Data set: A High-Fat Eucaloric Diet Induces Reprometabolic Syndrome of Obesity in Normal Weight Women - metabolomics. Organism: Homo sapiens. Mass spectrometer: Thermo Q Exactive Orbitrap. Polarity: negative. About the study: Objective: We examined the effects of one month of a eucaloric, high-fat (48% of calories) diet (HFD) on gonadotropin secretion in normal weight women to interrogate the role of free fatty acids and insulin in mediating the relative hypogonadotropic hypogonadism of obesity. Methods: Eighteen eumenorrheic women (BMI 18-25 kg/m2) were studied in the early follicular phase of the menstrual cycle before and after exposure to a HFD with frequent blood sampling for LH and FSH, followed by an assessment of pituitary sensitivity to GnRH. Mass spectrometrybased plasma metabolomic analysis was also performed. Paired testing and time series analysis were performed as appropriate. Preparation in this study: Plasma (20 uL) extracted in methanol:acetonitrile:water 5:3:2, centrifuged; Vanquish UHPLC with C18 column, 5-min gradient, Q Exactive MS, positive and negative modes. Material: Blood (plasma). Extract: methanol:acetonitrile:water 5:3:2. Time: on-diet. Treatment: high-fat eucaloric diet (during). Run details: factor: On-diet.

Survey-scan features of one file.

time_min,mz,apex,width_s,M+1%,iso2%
1.57,784.985,9.9e4,6,28,-
1.57,82.002,8.3e4,11,-,-
1.57,472.985,7.1e4,6,-,-
1.57,866.987,5.5e4,3,-,-
1.57,576.952,5.3e4,6,-,-
1.57,770.971,4.5e4,4,47,-
1.57,865.030,4.5e4,6,-,-
1.57,621.024,4.2e4,3,-,-
1.57,590.968,4.2e4,6,-,-
1.57,726.943,4.2e4,2,-,-
1.57,888.991,4.1e4,6,-,-
1.57,422.994,4.0e4,7,-,-
1.57,644.940,4.0e4,8,-,-
1.57,904.966,3.4e4,4,-,-
1.57,852.971,3.1e4,6,-,-
1.57,346.019,3.1e4,9,-,-
1.57,587.000,2.8e4,7,-,-
1.57,68.781,2.7e4,3,-,-
1.57,822.961,2.7e4,5,-,-
1.57,97.026,2.6e4,7,-,-
1.57,704.983,2.5e4,2,-,-
1.57,195.038,2.4e4,7,-,-
1.57,70.338,2.3e4,4,-,-
1.57,391.108,2.2e4,4,-,-
1.57,70.556,2.0e4,5,-,-
1.57,224.015,1.7e4,8,-,-
1.57,220.913,1.7e4,2,-,-
1.57,181.004,1.6e4,3,-,-
1.58,538.976,4.0e5,6,-,-
1.58,620.979,3.1e5,7,-,-
1.58,716.998,2.8e5,5,18,10
1.58,731.013,1.9e5,4,21,-
1.58,124.000,1.2e5,10,-,-
1.58,126.995,1.2e5,12,-,-
1.58,732.972,1.1e5,6,-,-
1.58,442.992,7.2e4,6,-,-
1.58,813.017,6.4e4,4,-,-
1.58,504.997,5.9e4,8,-,-
1.58,658.954,5.0e4,7,-,-
1.58,622.979,4.7e4,2,-,-
1.58,881.004,4.7e4,5,-,-
1.58,278.996,3.6e4,10,-,-
1.58,520.970,3.5e4,5,-,-
1.58,292.003,3.3e4,9,-,-
1.58,155.032,3.2e4,6,-,-
1.58,109.985,3.2e4,18,-,-
1.58,828.990,2.8e4,4,-,-
1.58,309.105,2.7e4,6,-,-
1.58,209.999,2.7e4,11,-,-
1.58,139.014,2.4e4,3,-,-
1.58,114.038,2.2e4,3,-,-
1.58,890.948,2.1e4,4,-,-
1.58,72.113,1.8e4,2,-,-
1.58,672.969,1.8e4,2,-,-
1.58,234.976,1.6e4,3,-,-
1.59,113.992,8.4e4,8,-,-
1.59,126.961,2.5e4,11,-,-
1.59,135.030,2.0e4,3,-,-
1.59,140.034,1.9e4,7,-,-
1.60,539.979,5.1e4,7,-,-
1.60,508.965,3.7e4,8,-,-
1.60,665.987,3.4e4,3,-,-
1.60,666.983,2.8e4,5,-,-
1.60,719.960,2.0e4,4,-,-
1.60,159.040,1.6e4,3,-,-
1.60,127.004,9.3e4,9,-,-
1.60,814.975,6.2e4,4,-,-
1.60,882.962,2.6e4,5,-,-
1.60,896.977,2.3e4,3,-,-
1.61,143.020,4.0e5,11,-,-
1.61,94.040,2.0e4,2,-,-
1.61,389.989,1.3e5,6,-,-
1.61,621.982,5.4e4,7,-,-
1.61,703.986,3.5e4,6,-,-
1.61,132.029,3.0e4,8,-,-
1.61,734.971,3.0e4,4,-,-
1.61,756.932,2.9e4,3,-,-
1.61,108.005,2.8e4,8,-,-
1.62,500.978,3.1e5,4,12,17
1.62,650.969,2.5e5,5,12,-
1.62,582.981,2.3e5,5,19,18
1.62,664.984,1.6e5,5,-,-
1.62,129.004,1.5e5,13,-,-
1.62,718.956,1.1e5,5,-,-
1.62,227.101,1.0e5,8,-,-
1.62,322.995,9.9e4,6,-,-
1.62,746.988,8.1e4,5,-,-
1.62,142.011,6.9e4,12,-,-
1.62,554.989,6.6e4,5,-,-
1.62,240.992,5.5e4,5,-,-
1.62,762.961,4.4e4,2,-,-
1.62,524.995,4.2e4,2,-,-
1.62,540.972,4.0e4,5,-,-
1.62,830.949,3.9e4,3,-,-
1.62,720.955,3.3e4,3,-,-
1.62,816.934,3.1e4,4,-,-
1.62,674.951,2.9e4,10,-,-
1.62,868.946,2.6e4,3,-,-
1.62,382.957,2.2e4,2,-,-
1.62,183.063,1.9e4,2,-,-
1.63,800.959,5.1e4,6,-,-
1.64,486.962,4.2e5,4,10,14
1.64,568.965,3.5e5,4,14,16
1.64,554.949,2.6e5,4,16,17
1.64,442.957,2.1e5,4,-,-
1.64,524.960,2.1e5,7,-,-
1.64,322.001,1.7e5,6,-,-
1.64,636.953,1.7e5,5,-,-
1.64,360.990,1.4e5,6,-,-
1.64,540.934,1.3e5,4,15,26
1.64,390.982,1.1e5,5,-,-
1.64,622.937,1.0e5,4,-,-
1.64,666.943,1.0e5,3,-,-
1.64,704.941,9.1e4,3,-,-
1.64,428.977,8.7e4,4,-,-
1.64,598.955,8.5e4,4,-,-
1.64,428.941,7.1e4,4,-,-
1.64,510.944,6.7e4,4,-,-
1.64,734.930,6.7e4,4,-,-
1.64,748.946,6.6e4,4,-,-
1.64,592.948,5.5e4,4,-,-
1.64,458.967,5.3e4,5,-,-
1.64,608.921,5.0e4,3,-,-
1.64,680.958,4.8e4,5,-,-
1.64,494.950,4.6e4,4,-,-
1.64,652.968,4.0e4,4,-,-
1.64,786.944,3.9e4,5,-,-
1.64,562.937,3.9e4,4,-,-
1.64,195.992,3.8e4,5,-,-
1.64,510.923,3.8e4,3,-,-
1.64,215.129,3.5e4,4,-,-
1.64,802.917,3.3e4,2,-,-
1.64,506.955,3.1e4,6,-,-
1.64,690.927,3.1e4,2,-,-
1.64,391.947,2.9e4,3,-,-
1.64,412.946,2.6e4,3,-,-
1.64,526.956,2.6e4,4,-,-
1.64,654.926,2.4e4,2,-,-
1.64,496.965,2.0e4,2,-,-
1.64,336.971,4.3e5,4,11,13
1.64,360.954,2.8e5,4,-,-
1.64,472.946,2.8e5,4,14,18
1.64,122.035,1.8e5,6,-,-
1.64,278.987,1.4e5,5,-,-
1.64,346.974,1.4e5,4,-,-
1.64,584.939,1.3e5,3,-,-
1.64,113.980,9.5e4,14,-,-
1.64,516.952,9.0e4,4,-,-
1.64,652.927,8.5e4,4,-,-
1.64,638.911,5.4e4,3,-,-
1.64,720.915,5.0e4,3,-,-
1.64,592.926,4.5e4,3,-,-
1.64,114.989,4.2e4,6,-,-
1.64,674.928,3.0e4,4,-,-
1.64,480.934,2.9e4,2,-,-
1.64,426.961,2.5e4,6,-,-
1.64,564.895,2.1e4,2,-,-
1.65,458.931,1.2e5,4,-,-
1.65,570.924,1.0e5,4,-,-
1.65,196.983,8.0e4,7,-,-
1.65,414.962,5.9e4,3,-,-
1.65,682.916,3.2e4,2,-,-
1.65,668.900,3.1e4,3,-,-
1.65,736.888,2.6e4,2,-,-
1.65,586.938,2.5e4,2,-,-
1.65,706.900,2.2e4,1,-,-
1.66,502.936,1.3e5,3,-,-
1.66,248.961,1.0e5,5,-,-
1.66,556.908,7.6e4,3,-,-
1.66,444.951,6.6e4,3,-,-
1.66,526.918,6.0e4,3,-,-
1.66,600.913,3.7e4,3,-,-
1.66,436.947,3.3e4,2,-,-
1.66,504.934,3.3e4,2,-,-
1.66,654.885,2.8e4,1,-,-
1.66,572.922,2.8e4,2,-,-
1.66,390.943,3.4e5,3,-,-
1.66,278.950,3.1e5,4,-,-
1.66,210.962,2.9e5,5,-,-
1.66,420.933,1.7e5,3,11,20
1.66,488.920,1.2e5,3,-,-
1.66,434.949,1.2e5,3,-,-
1.66,362.948,1.1e5,3,-,-
1.66,213.085,1.0e5,15,-,-
1.66,346.938,9.4e4,3,-,-
1.66,332.959,8.2e4,4,-,-
1.66,294.961,6.9e4,3,-,-
1.66,444.915,6.8e4,3,-,-
1.66,542.892,6.3e4,2,-,-
1.66,392.940,6.2e4,4,-,-
1.66,460.926,5.6e4,3,-,-
1.66,430.936,5.1e4,3,-,-
1.66,572.882,4.9e4,2,-,-
1.66,586.898,4.8e4,3,-,-
1.66,476.901,4.4e4,2,-,-
1.66,430.900,3.7e4,2,-,-
1.66,490.918,3.6e4,3,-,-
1.66,496.908,3.6e4,2,-,-
1.66,400.946,3.0e4,3,-,-
1.66,512.902,3.0e4,2,-,-
1.66,512.882,2.5e4,2,-,-
1.66,532.925,2.5e4,1,-,-
1.66,114.030,2.4e4,5,-,-
1.67,308.940,2.9e5,3,8,16
1.67,376.928,1.8e5,3,-,-
1.67,406.917,1.7e5,3,-,-
1.67,254.968,1.4e5,3,-,-
1.67,338.930,1.3e5,3,-,-
1.67,352.946,1.2e5,3,-,-
1.67,362.912,9.5e4,4,-,-
1.67,348.933,9.3e4,3,-,-
1.67,264.971,9.3e4,5,-,-
1.67,474.905,7.2e4,3,-,-
1.67,378.923,6.2e4,3,-,-
1.67,460.889,5.7e4,3,-,-
1.67,504.895,5.2e4,2,-,-
1.67,416.920,5.0e4,3,-,-
1.67,446.910,4.6e4,3,-,-
1.67,518.910,4.4e4,3,-,-
1.67,436.907,4.2e4,2,-,-
1.67,408.915,3.7e4,3,-,-
1.67,332.922,3.3e4,4,-,-
1.67,498.866,3.2e4,2,-,-
1.67,346.917,3.1e4,3,-,-
1.67,528.876,3.0e4,2,-,-
1.67,640.869,2.5e4,1,-,-
1.67,414.905,2.3e4,2,-,-
1.67,330.943,2.0e4,1,-,-
1.67,428.920,1.9e4,2,-,-
1.67,392.902,1.1e5,3,-,-
1.67,364.907,7.5e4,3,-,-
1.67,432.894,4.9e4,3,-,-
1.67,490.879,4.3e4,2,-,-
1.67,422.892,4.0e4,2,-,-
1.67,462.885,3.6e4,2,-,-
1.67,394.898,3.2e4,3,-,-
1.67,402.905,3.0e4,3,-,-
1.67,400.889,2.8e4,3,-,-
1.67,544.850,2.5e4,2,-,-
1.67,514.840,2.4e4,2,-,-
1.67,143.969,2.0e4,3,-,-
1.68,294.924,2.1e5,3,-,-
1.68,114.979,1.9e5,4,-,-
1.68,196.946,1.8e5,4,-,-
1.68,122.035,1.6e5,2,-,-
1.68,324.914,1.3e5,3,-,-
1.68,240.952,1.3e5,4,-,-
1.68,264.935,1.2e5,4,-,-
1.68,76.987,1.2e5,10,-,-
1.68,310.898,1.1e5,3,-,-
1.68,226.936,1.1e5,4,-,-
1.68,158.969,9.6e4,4,-,-
1.68,250.955,9.2e4,4,-,-
1.68,334.917,8.7e4,3,-,-
1.68,182.967,8.7e4,5,-,-
1.68,280.945,8.4e4,4,-,-
1.68,350.891,7.9e4,3,-,-
1.68,378.886,7.8e4,3,-,-
1.68,364.870,5.6e4,3,-,-
1.68,296.920,3.9e4,3,-,-
1.68,408.876,3.7e4,2,-,-
1.68,484.850,3.5e4,2,-,-
1.68,446.874,3.4e4,3,-,-
1.68,340.927,3.3e4,2,-,-
1.68,476.864,3.3e4,2,-,-
1.68,448.868,3.2e4,2,-,-
1.68,358.923,3.2e4,2,-,-
1.68,198.941,2.9e4,2,-,-
1.68,380.882,2.7e4,2,-,-
1.68,500.824,2.5e4,2,-,-
1.68,326.912,2.4e4,2,-,-
1.68,129.954,2.3e4,2,-,-
1.68,568.813,1.9e4,2,-,-
1.69,218.963,1.2e5,3,-,-
1.69,266.929,9.1e4,4,-,-
1.69,212.921,7.6e4,3,-,-
1.69,282.904,5.0e4,3,-,-
1.69,418.878,4.4e4,3,-,-
1.69,366.865,3.1e4,2,-,-
1.69,434.852,3.0e4,2,-,-
1.69,184.925,3.0e4,2,-,-
1.69,344.907,2.8e4,3,-,-
1.69,420.837,2.4e4,2,-,-
1.69,462.847,2.4e4,2,-,-
1.70,280.909,1.3e5,4,-,-
1.70,336.875,7.9e4,3,-,-
1.70,296.883,6.4e4,3,-,-
1.70,332.901,5.8e4,4,-,-
1.70,348.875,4.2e4,3,-,-
1.70,416.863,3.3e4,3,-,-
1.70,352.849,2.7e4,2,-,-
1.70,312.897,1.8e4,2,-,-
1.70,144.953,1.9e5,4,-,-
1.70,192.957,1.6e5,6,-,-
1.70,252.914,1.2e5,3,-,-
1.70,229.060,8.6e4,4,-,-
1.70,320.901,8.4e4,3,-,-
1.70,334.860,7.6e4,3,-,-
1.70,264.914,6.8e4,4,-,-
1.70,266.872,6.7e4,3,-,-
1.70,222.903,6.3e4,5,-,-
1.70,268.888,6.1e4,3,-,-
1.70,141.029,5.9e4,8,-,-
1.70,348.896,5.1e4,4,-,-
1.70,200.890,4.9e4,4,-,-
1.70,402.847,4.9e4,2,-,-
1.70,404.863,3.7e4,2,-,-
1.70,418.821,3.2e4,2,-,-
1.70,124.014,3.2e4,5,-,-
1.70,306.865,3.1e4,2,-,-
1.70,276.920,3.0e4,3,-,-
1.70,280.888,2.6e4,2,-,-
1.70,106.013,2.5e4,4,-,-
1.70,350.833,2.5e4,2,-,-
1.70,316.927,2.4e4,4,-,-
1.70,260.945,2.4e4,3,-,-
1.70,191.019,2.1e4,4,-,-
1.70,182.910,1.9e4,2,-,-
1.70,102.961,1.9e4,2,-,-
1.71,74.023,3.9e5,15,-,-
1.71,100.963,2.8e5,4,-,-
1.71,250.898,1.8e5,3,-,-
1.71,229.144,1.7e5,2,-,-
1.71,168.951,1.1e5,6,-,-
1.71,236.939,1.0e5,5,-,-
1.71,318.886,9.9e4,4,-,-
1.71,261.135,9.4e4,2,-,-
1.71,128.979,8.7e4,8,-,-
1.71,257.066,8.5e4,5,-,-
1.71,116.958,7.7e4,6,-,-
1.71,216.898,6.9e4,3,-,-
1.71,302.912,6.7e4,7,-,-
1.71,248.940,6.0e4,8,-,-
1.71,290.891,5.3e4,3,-,-
1.71,220.965,5.2e4,11,-,-
1.71,304.928,5.1e4,4,-,-
1.71,118.930,5.1e4,4,-,-
1.71,284.886,4.9e4,3,-,-
1.71,262.904,4.8e4,3,-,-
1.71,318.943,4.5e4,5,-,-
1.71,243.075,4.4e4,5,-,-
1.71,160.949,4.3e4,3,-,-
1.71,180.939,4.0e4,4,-,-
1.71,194.936,4.0e4,2,-,-
1.71,294.875,3.9e4,2,-,-
1.71,146.101,3.7e4,8,-,-
1.71,246.930,3.6e4,4,-,-
1.71,386.873,3.5e4,3,-,-
1.71,330.891,3.4e4,2,-,-
1.71,128.045,3.4e4,16,-,-
1.71,340.881,3.2e4,3,-,-
1.71,300.860,3.2e4,2,-,-
1.71,252.896,3.1e4,2,-,-
1.71,130.086,3.1e4,3,-,-
1.71,470.835,3.0e4,2,-,-
1.71,388.889,2.7e4,2,-,-
1.71,354.897,2.5e4,2,-,-
1.71,325.054,2.5e4,2,-,-
1.71,179.941,2.3e4,2,-,-
1.71,94.003,2.2e4,5,-,-
1.71,298.901,2.2e4,2,-,-
1.72,188.071,2.7e5,2,-,-
1.72,159.102,1.4e5,2,-,-
1.72,256.920,1.1e5,7,-,-
1.72,295.132,4.2e4,2,-,-
1.72,337.143,3.6e4,2,-,-
1.72,358.878,1.8e4,2,-,-
1.72,149.060,2.7e5,2,-,-
1.72,234.924,2.0e5,7,-,-
1.72,246.075,1.1e5,2,-,-
1.72,232.059,1.0e5,2,-,-
1.72,150.030,6.9e4,7,-,-
1.72,134.046,6.0e4,2,-,-
1.72,168.989,5.0e4,2,-,-
1.72,170.056,3.4e4,14,-,-
1.72,153.030,3.1e4,7,-,-
1.72,112.003,3.0e4,7,-,-
1.72,139.014,2.4e4,2,-,-
1.73,214.145,2.2e5,2,-,-
1.73,226.018,2.1e5,1,-,-
1.73,225.059,1.0e5,2,-,-
1.73,155.045,6.8e4,8,-,-
1.73,73.039,4.8e4,18,-,-
1.73,135.030,4.4e4,7,-,-
1.73,168.041,3.5e4,5,-,-
1.73,69.016,3.3e4,8,-,-
1.73,167.046,2.6e4,2,-,-
1.73,215.129,2.6e4,2,-,-
1.73,175.072,2.2e4,3,-,-
1.73,217.017,3.3e5,1,-,-
1.73,127.112,9.8e4,2,-,-
1.73,178.066,8.9e4,2,-,-
1.73,321.148,8.0e4,2,-,-
1.73,229.017,7.4e4,1,-,-
1.73,219.077,3.9e4,3,-,-
1.73,355.032,3.8e4,2,-,-
1.74,122.035,3.8e5,3,-,-
1.74,225.064,3.1e5,2,-,-
1.74,287.044,2.3e5,2,-,-
1.74,243.160,1.9e5,3,-,-
